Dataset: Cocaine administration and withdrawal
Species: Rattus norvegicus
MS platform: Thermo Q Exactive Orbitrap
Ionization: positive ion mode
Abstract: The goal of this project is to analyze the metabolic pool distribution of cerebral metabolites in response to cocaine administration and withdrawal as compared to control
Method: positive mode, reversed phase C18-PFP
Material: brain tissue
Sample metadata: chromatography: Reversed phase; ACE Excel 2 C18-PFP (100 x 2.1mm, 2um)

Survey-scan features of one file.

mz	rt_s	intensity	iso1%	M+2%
239.1	97	5.2e4	-	-
125.1	97	3.6e4	-	-
339.2	98	1.1e5	29	-
264.2	98	7.9e4	-	-
161.3	98	5.6e4	-	-
234.1	98	4.6e4	-	-
253.1	98	4.5e4	-	-
455.4	98	4.2e4	-	-
427.4	98	7.5e4	14	-
569.3	98	5.8e4	19	-
164.1	98	3.8e4	-	-
147.1	98	3.6e4	-	-
342.2	98	3.2e4	-	-
152.2	98	3.2e4	-	-
144.3	99	6.6e4	-	-
311.2	99	3.3e4	-	-
298.2	99	3.6e4	-	-
293.1	100	6.5e4	-	-
148.1	100	4.1e4	-	-
117.3	100	3.8e4	-	-
302.3	100	3.6e4	-	-
218.1	100	4.3e4	-	-
179.2	101	1.0e5	-	-
319.3	101	7.8e4	-	-
283.1	101	3.8e4	-	-
460.1	101	3.5e4	-	-
259.0	102	1.1e5	21	-
217.2	102	9.8e4	-	-
339.1	102	8.8e4	-	-
423.4	102	7.0e4	-	-
100.2	102	7.0e4	-	-
213.0	102	3.5e4	-	-
366.2	103	7.6e4	30	28
414.2	103	3.3e4	-	-
150.1	103	8.4e4	-	-
220.1	103	5.8e4	-	-
413.3	103	5.1e4	-	-
241.2	103	3.7e4	-	-
505.6	103	7.7e4	25	-
353.0	103	5.4e4	-	-
